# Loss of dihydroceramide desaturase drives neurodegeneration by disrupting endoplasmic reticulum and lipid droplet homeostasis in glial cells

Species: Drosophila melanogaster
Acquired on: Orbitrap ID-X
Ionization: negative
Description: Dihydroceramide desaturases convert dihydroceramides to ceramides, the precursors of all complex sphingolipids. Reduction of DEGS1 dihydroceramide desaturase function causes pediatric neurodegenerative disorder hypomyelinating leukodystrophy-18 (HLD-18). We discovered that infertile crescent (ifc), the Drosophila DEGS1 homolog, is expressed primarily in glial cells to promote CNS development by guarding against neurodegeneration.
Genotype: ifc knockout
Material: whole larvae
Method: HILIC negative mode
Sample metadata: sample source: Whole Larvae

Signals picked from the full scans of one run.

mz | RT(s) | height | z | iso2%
141.021 | 354 | 2.4e4 | - | -
243.099 | 354 | 1.4e4 | - | -
521.120 | 355 | 9.1e4 | 1 | 4
136.052 | 355 | 7.1e4 | 1 | -
99.020 | 355 | 5.8e4 | - | -
132.030 | 355 | 6.5e4 | - | -
81.046 | 355 | 1.6e4 | - | -
173.009 | 355 | 1.3e4 | - | -
137.036 | 356 | 1.2e5 | - | -
102.056 | 356 | 1.1e5 | - | -
520.123 | 356 | 1.2e4 | - | -
118.041 | 356 | 4.8e4 | - | -
155.059 | 357 | 1.1e5 | - | -
521.120 | 357 | 8.2e4 | 1 | -
108.057 | 357 | 2.8e4 | 1 | -
346.056 | 357 | 2.6e4 | - | -
88.043 | 357 | 1.4e4 | - | -
89.024 | 357 | 1.3e5 | - | -
154.066 | 357 | 6.6e4 | 1 | 24
367.053 | 357 | 2.7e4 | - | -
167.021 | 357 | 1.9e4 | - | -
173.489 | 359 | 1.5e4 | - | -
91.022 | 359 | 8.7e4 | - | -
176.044 | 359 | 6.8e4 | 1 | -
411.165 | 359 | 3.5e4 | 1 | -
331.113 | 359 | 2.7e4 | 1 | -
157.052 | 359 | 1.8e4 | - | -
309.132 | 359 | 1.8e4 | - | -
343.125 | 359 | 1.2e4 | - | -
99.020 | 360 | 5.8e4 | - | -
365.051 | 360 | 3.2e4 | - | -
71.014 | 360 | 3.0e4 | - | -
247.094 | 360 | 2.6e4 | 1 | -
344.016 | 360 | 1.5e4 | - | -
318.096 | 360 | 1.3e4 | - | -
256.096 | 360 | 1.6e4 | - | -
967.448 | 360 | 1.2e4 | 2 | -
89.024 | 360 | 1.3e5 | - | -
118.051 | 360 | 9.5e4 | - | -
130.087 | 360 | 9.2e4 | - | -
83.025 | 360 | 4.5e4 | - | -
147.030 | 360 | 3.9e4 | - | -
228.990 | 360 | 1.2e4 | - | -
113.036 | 361 | 5.0e4 | - | -
538.064 | 361 | 1.2e4 | 1 | -
78.959 | 361 | 9.0e4 | - | -
102.056 | 361 | 6.3e4 | - | -
154.066 | 361 | 3.5e4 | - | -
154.067 | 361 | 1.9e4 | - | -
817.173 | 361 | 1.3e4 | - | -
101.025 | 362 | 5.6e4 | - | -
113.024 | 362 | 4.2e4 | - | -
91.030 | 362 | 3.0e4 | - | -
90.010 | 362 | 2.4e4 | - | -
130.087 | 363 | 8.6e4 | - | -
141.021 | 363 | 2.6e4 | - | -
326.076 | 363 | 2.4e4 | - | -
365.052 | 363 | 1.6e4 | - | -
215.033 | 363 | 1.5e4 | - | -
478.091 | 363 | 1.5e4 | - | -
91.022 | 363 | 9.4e4 | - | -
817.175 | 363 | 2.3e4 | 1 | -
189.052 | 363 | 1.4e4 | - | -
664.106 | 363 | 1.2e4 | - | -
348.057 | 363 | 1.2e4 | - | -
129.019 | 364 | 1.5e5 | - | -
96.970 | 364 | 3.4e4 | - | -
160.061 | 364 | 1.2e4 | - | -
196.062 | 365 | 5.3e4 | 1 | -
663.105 | 365 | 4.1e4 | - | -
540.055 | 365 | 3.4e4 | - | -
141.021 | 365 | 2.4e4 | - | -
794.156 | 365 | 1.5e4 | 1 | -
662.104 | 366 | 1.9e5 | 1 | -
173.011 | 366 | 6.3e4 | - | -
167.021 | 366 | 2.0e4 | - | -
175.025 | 366 | 1.9e4 | - | -
124.007 | 366 | 1.3e4 | - | -
121.041 | 366 | 2.3e4 | - | -
109.041 | 366 | 1.8e4 | - | -
76.970 | 367 | 6.0e4 | - | -
131.049 | 367 | 1.2e4 | - | -
114.020 | 367 | 6.6e4 | - | -
540.056 | 368 | 3.4e4 | - | -
172.012 | 368 | 1.2e4 | - | -
834.119 | 368 | 1.1e5 | 1 | 10
96.970 | 368 | 6.6e4 | - | -
173.488 | 368 | 2.8e4 | - | -
794.159 | 368 | 1.4e4 | - | -
664.110 | 368 | 1.2e4 | - | -
808.174 | 369 | 1.2e5 | 1 | 10
154.027 | 369 | 1.4e4 | - | -
243.028 | 369 | 1.3e4 | - | -
317.075 | 369 | 4.0e4 | - | -
339.057 | 369 | 3.0e4 | - | -
146.018 | 369 | 6.7e4 | - | -
109.041 | 369 | 2.9e4 | - | -
559.144 | 369 | 2.7e4 | 1 | -
313.113 | 369 | 2.2e4 | - | -
357.104 | 369 | 1.7e4 | - | -
101.072 | 370 | 3.5e4 | - | -
167.044 | 370 | 3.3e4 | - | -
173.093 | 370 | 1.6e4 | - | -
217.083 | 370 | 1.3e4 | - | -
85.030 | 370 | 6.1e4 | - | -
152.996 | 370 | 5.0e4 | - | -
387.128 | 370 | 4.1e4 | - | -
515.035 | 370 | 2.8e4 | - | -
365.002 | 370 | 2.2e4 | - | -
84.046 | 370 | 1.5e4 | - | -
132.043 | 370 | 1.2e4 | - | -
303.053 | 371 | 1.1e5 | 1 | -
319.043 | 371 | 9.2e4 | 1 | -
216.118 | 371 | 3.5e4 | - | -
201.017 | 371 | 2.4e4 | - | -
317.028 | 371 | 1.7e4 | - | -
698.100 | 371 | 1.4e4 | - | -
229.083 | 371 | 1.4e4 | - | -
103.040 | 371 | 1.3e5 | 1 | -
513.123 | 371 | 7.1e4 | 1 | -
487.178 | 371 | 6.0e4 | - | -
136.052 | 371 | 1.2e4 | - | -
526.087 | 372 | 5.1e4 | - | -
302.056 | 372 | 2.7e4 | - | -
495.044 | 372 | 1.5e4 | - | -
810.142 | 372 | 1.2e4 | - | -
173.489 | 373 | 3.0e4 | - | -
119.025 | 373 | 2.2e4 | - | -
698.103 | 373 | 1.4e4 | - | -
114.056 | 374 | 1.7e5 | - | -
103.040 | 374 | 1.4e5 | - | -
354.072 | 374 | 1.3e5 | 1 | -
85.030 | 374 | 1.0e5 | 1 | -
323.028 | 374 | 9.6e4 | - | -
487.180 | 374 | 8.7e4 | 1 | -
526.089 | 374 | 5.5e4 | 1 | -
696.191 | 374 | 2.7e4 | 1 | -
489.148 | 374 | 2.2e4 | 1 | -
685.178 | 374 | 1.3e4 | - | -
502.112 | 374 | 3.7e4 | 1 | -
683.210 | 374 | 1.2e4 | - | -
670.246 | 374 | 2.7e4 | 1 | -
147.036 | 374 | 1.6e4 | - | -
709.155 | 374 | 1.4e4 | - | -
147.033 | 375 | 8.1e4 | - | -
95.962 | 375 | 3.0e4 | - | -
302.057 | 375 | 2.3e4 | - | -
147.043 | 375 | 1.7e4 | - | -
672.215 | 375 | 1.6e4 | - | -
683.209 | 375 | 1.6e4 | - | -
313.114 | 375 | 1.3e4 | - | -
488.180 | 375 | 1.3e4 | - | -
328.128 | 375 | 2.0e5 | 1 | -
300.049 | 375 | 6.7e4 | 1 | -
141.021 | 375 | 2.6e4 | - | -
537.141 | 375 | 2.0e4 | 1 | -
511.195 | 375 | 1.7e4 | - | -
227.115 | 376 | 5.9e4 | 1 | -
314.113 | 376 | 1.7e4 | - | -
537.137 | 376 | 1.7e4 | 1 | -
168.043 | 376 | 1.8e5 | 1 | -
99.020 | 376 | 5.6e4 | - | -
114.056 | 377 | 1.5e5 | - | -
122.985 | 377 | 7.2e4 | - | -
694.263 | 377 | 3.6e4 | 1 | -
200.069 | 377 | 1.6e4 | - | -
95.962 | 377 | 4.8e4 | - | -
168.991 | 377 | 3.3e4 | - | -
548.192 | 377 | 2.1e4 | - | -
280.036 | 378 | 1.9e5 | - | -
103.040 | 378 | 8.2e4 | - | -
242.080 | 378 | 6.4e4 | 1 | -
152.012 | 378 | 2.1e4 | - | -
548.193 | 378 | 2.9e4 | - | -
95.962 | 379 | 5.2e4 | - | -
148.040 | 379 | 1.8e4 | - | -
225.065 | 379 | 6.2e4 | - | -
102.056 | 379 | 4.5e4 | - | -
167.035 | 379 | 1.5e4 | - | -
524.176 | 379 | 1.3e4 | - | -
228.064 | 379 | 1.2e4 | - | -
83.025 | 380 | 3.5e4 | - | -
323.029 | 380 | 2.4e4 | - | -
114.056 | 380 | 1.4e5 | - | -
662.105 | 380 | 1.2e4 | 1 | -
146.046 | 380 | 1.2e5 | 1 | -
91.022 | 380 | 1.0e5 | 1 | -
180.067 | 380 | 9.5e4 | - | -
76.970 | 380 | 5.1e4 | - | -
306.076 | 380 | 3.8e4 | - | -
98.025 | 380 | 3.3e4 | - | -
93.046 | 380 | 3.1e4 | - | -
91.030 | 380 | 3.1e4 | - | -
337.128 | 380 | 2.8e4 | - | -
548.194 | 380 | 1.8e4 | - | -
154.947 | 380 | 1.6e4 | - | -
167.021 | 380 | 1.5e4 | - | -
346.056 | 380 | 1.5e4 | - | -
145.058 | 380 | 1.3e4 | - | -
172.958 | 380 | 1.3e4 | - | -
101.025 | 381 | 1.5e5 | - | -
133.014 | 381 | 4.8e4 | - | -
287.101 | 381 | 3.9e4 | 1 | -
193.035 | 381 | 1.5e4 | - | -
321.130 | 381 | 1.4e4 | - | -
94.982 | 381 | 1.3e4 | - | -
96.977 | 381 | 1.7e4 | - | -
229.012 | 383 | 1.3e5 | 1 | -
130.087 | 383 | 7.5e4 | - | -
97.041 | 383 | 3.4e4 | - | -
163.025 | 383 | 3.1e4 | - | -
260.059 | 383 | 3.1e4 | 1 | -
203.067 | 383 | 1.8e4 | 1 | -
260.125 | 383 | 1.2e4 | - | -
446.152 | 383 | 1.2e4 | - | -
166.054 | 383 | 2.2e4 | - | -
83.025 | 384 | 4.2e4 | - | -
130.087 | 384 | 7.3e4 | - | -
513.125 | 384 | 1.8e4 | 1 | -
489.147 | 384 | 1.6e4 | 1 | -
101.024 | 385 | 1.4e5 | - | -
540.055 | 385 | 3.1e4 | 1 | -
259.023 | 385 | 2.0e4 | - | -
252.039 | 385 | 1.2e4 | - | -
122.907 | 385 | 1.2e4 | - | -
83.025 | 385 | 3.8e4 | - | -
274.105 | 387 | 4.6e4 | - | -
268.984 | 387 | 4.1e4 | - | -
243.039 | 387 | 3.9e4 | - | -
202.012 | 387 | 3.4e4 | - | -
98.025 | 387 | 2.9e4 | - | -
540.056 | 387 | 2.8e4 | 1 | -
556.163 | 387 | 2.4e4 | - | -
378.013 | 387 | 1.5e4 | - | -
158.925 | 388 | 1.2e5 | - | -
154.062 | 388 | 1.2e5 | - | -
475.989 | 388 | 1.9e4 | - | -
254.913 | 388 | 1.4e4 | - | -
378.011 | 388 | 1.3e4 | - | -
294.083 | 389 | 6.6e4 | - | -
475.991 | 389 | 1.6e4 | - | -
540.057 | 389 | 1.4e4 | - | -
537.062 | 389 | 1.1e5 | - | -
507.979 | 389 | 8.4e4 | - | -
440.089 | 389 | 3.4e4 | - | -
635.040 | 389 | 1.3e4 | - | -
194.941 | 389 | 1.2e4 | - | -
133.014 | 390 | 8.3e4 | - | -
99.020 | 390 | 4.9e4 | - | -
392.060 | 390 | 1.3e4 | - | -
214.054 | 390 | 1.3e4 | - | -
723.030 | 390 | 1.2e4 | - | -
158.925 | 390 | 1.5e5 | - | -
152.996 | 390 | 1.9e4 | - | -
821.015 | 391 | 1.3e4 | - | -
98.974 | 391 | 6.3e4 | - | -
605.953 | 391 | 4.6e4 | 1 | -
703.928 | 391 | 1.6e4 | - | -
723.037 | 391 | 1.4e4 | - | -
356.016 | 391 | 1.3e4 | - | -
140.012 | 391 | 1.2e4 | - | -
158.925 | 392 | 1.8e5 | - | -
507.981 | 392 | 1.3e5 | 1 | 4
128.035 | 392 | 1.2e5 | - | -
537.065 | 392 | 1.1e5 | 1 | 5
605.959 | 392 | 6.3e4 | - | -
390.900 | 392 | 5.1e4 | - | -
196.951 | 392 | 4.1e4 | - | -
556.165 | 392 | 2.9e4 | - | -
703.936 | 392 | 2.8e4 | - | -
410.003 | 392 | 2.3e4 | - | -
216.928 | 392 | 2.0e4 | - | -
211.001 | 392 | 1.7e4 | - | -
766.108 | 392 | 1.6e4 | - | -
635.040 | 392 | 1.5e4 | 1 | -
356.014 | 392 | 1.5e4 | - | -
80.963 | 392 | 1.5e4 | - | -
215.046 | 392 | 1.5e4 | - | -
412.882 | 392 | 1.4e4 | - | -
625.061 | 392 | 1.2e4 | - | -
174.947 | 392 | 3.1e4 | - | -
821.016 | 392 | 1.2e4 | - | -
91.022 | 393 | 7.5e4 | - | -
145.062 | 393 | 7.0e4 | - | -
410.003 | 393 | 1.5e4 | - | -
99.020 | 393 | 5.1e4 | - | -
398.025 | 393 | 3.8e4 | - | -
289.037 | 393 | 1.6e4 | - | -
314.905 | 393 | 1.4e4 | - | -
88.041 | 394 | 1.5e5 | - | -
382.550 | 394 | 4.8e4 | 2 | -
133.011 | 394 | 2.3e4 | - | -
198.918 | 394 | 1.5e4 | - | -
233.078 | 394 | 1.4e4 | - | -
537.065 | 394 | 8.8e4 | - | -
214.045 | 394 | 3.1e4 | - | -
173.489 | 395 | 1.9e4 | - | -
254.698 | 395 | 1.5e4 | - | -
766.111 | 395 | 3.6e4 | - | -
118.952 | 396 | 1.3e4 | - | -
114.056 | 397 | 9.9e4 | - | -
398.026 | 397 | 4.6e4 | - | -
116.007 | 397 | 2.6e4 | - | -
133.020 | 397 | 2.0e4 | - | -
300.049 | 397 | 1.8e5 | 1 | -
73.029 | 397 | 2.0e4 | - | -
130.087 | 398 | 6.6e4 | - | -
230.991 | 398 | 4.6e4 | - | -
97.029 | 398 | 1.2e4 | - | -
128.035 | 398 | 1.4e5 | - | -
83.025 | 398 | 3.3e4 | - | -
538.069 | 398 | 1.4e4 | - | -
96.977 | 398 | 1.4e4 | - | -
72.993 | 398 | 1.3e4 | - | -
173.488 | 399 | 2.0e4 | - | -
704.053 | 399 | 1.2e4 | - | -
302.533 | 400 | 1.7e5 | - | -
274.026 | 400 | 1.2e5 | 1 | -
179.056 | 400 | 4.8e4 | - | -
87.009 | 400 | 2.1e4 | - | -
487.101 | 400 | 1.6e4 | - | -
342.119 | 400 | 1.4e4 | - | -
152.986 | 400 | 1.3e4 | - | -
135.030 | 400 | 1.2e4 | - | -
101.024 | 400 | 1.2e5 | - | -
445.017 | 400 | 6.6e4 | 1 | -
143.035 | 400 | 4.9e4 | - | -
83.014 | 400 | 2.3e4 | - | -
481.063 | 400 | 1.2e4 | - | -
89.024 | 400 | 1.6e5 | 1 | 61
166.975 | 400 | 3.2e4 | - | -
73.029 | 400 | 2.7e4 | - | -
113.024 | 401 | 3.0e4 | - | -
141.021 | 401 | 2.3e4 | - | -
131.035 | 401 | 1.4e4 | - | -
71.014 | 401 | 1.1e5 | - | -
308.992 | 401 | 2.0e4 | - | -
74.025 | 402 | 6.0e4 | - | -
90.010 | 402 | 2.8e4 | - | -
179.056 | 403 | 1.4e5 | - | -
119.035 | 403 | 2.3e4 | - | -
72.993 | 403 | 1.7e4 | - | -
71.014 | 403 | 1.0e5 | - | -
607.079 | 403 | 5.3e4 | - | -
129.039 | 403 | 1.2e4 | - | -
221.067 | 404 | 9.5e4 | - | -
74.025 | 404 | 7.7e4 | - | -
275.125 | 404 | 5.8e4 | - | -
689.158 | 404 | 5.8e4 | 1 | -
259.023 | 404 | 4.5e4 | - | -
256.237 | 404 | 2.2e4 | - | -
162.049 | 404 | 3.9e4 | - | -
644.651 | 404 | 2.2e4 | - | -
166.054 | 404 | 2.1e4 | - | -
133.020 | 404 | 2.0e4 | - | -
132.020 | 404 | 1.7e4 | - | -
125.024 | 404 | 1.6e4 | - | -
130.041 | 404 | 1.6e4 | - | -
477.136 | 404 | 1.4e4 | - | -
180.067 | 405 | 1.4e5 | - | -
537.065 | 405 | 7.5e4 | - | -
815.712 | 405 | 5.3e4 | - | -
879.179 | 405 | 3.3e4 | - | -
487.178 | 405 | 2.7e4 | - | -
157.123 | 405 | 2.0e4 | - | -
253.218 | 405 | 1.4e4 | - | -
89.024 | 405 | 1.3e5 | - | -
556.164 | 405 | 5.8e4 | - | -
173.016 | 405 | 4.7e4 | - | -
732.216 | 405 | 4.0e4 | - | -
121.041 | 405 | 2.9e4 | - | -
202.070 | 405 | 1.9e5 | - | -
202.057 | 405 | 1.8e5 | - | -
133.017 | 405 | 1.0e5 | - | -
227.202 | 405 | 8.3e4 | - | -
98.025 | 405 | 5.0e4 | - | -
116.072 | 405 | 4.5e4 | - | -
284.268 | 405 | 3.5e4 | - | -
102.056 | 405 | 2.8e4 | - | -
816.212 | 405 | 2.3e4 | - | -
109.041 | 405 | 1.8e4 | - | -
114.056 | 406 | 1.8e5 | - | -
885.285 | 406 | 1.2e5 | - | -
202.067 | 406 | 8.3e4 | - | -
201.071 | 406 | 6.0e4 | - | -
141.021 | 406 | 3.9e4 | - | -
103.040 | 406 | 3.9e4 | - | -
705.208 | 406 | 3.0e4 | - | -
87.009 | 406 | 2.7e4 | - | -
155.002 | 406 | 1.4e4 | - | -
903.274 | 406 | 1.1e5 | 2 | -
476.134 | 406 | 9.0e4 | - | -
135.045 | 406 | 4.4e4 | - | -
91.030 | 406 | 4.2e4 | - | -
341.061 | 406 | 2.2e4 | - | -
202.059 | 407 | 1.4e5 | - | -
173.488 | 407 | 1.4e5 | - | -
91.022 | 407 | 1.3e5 | - | -
726.233 | 407 | 1.1e5 | - | -
202.062 | 407 | 7.5e4 | - | -
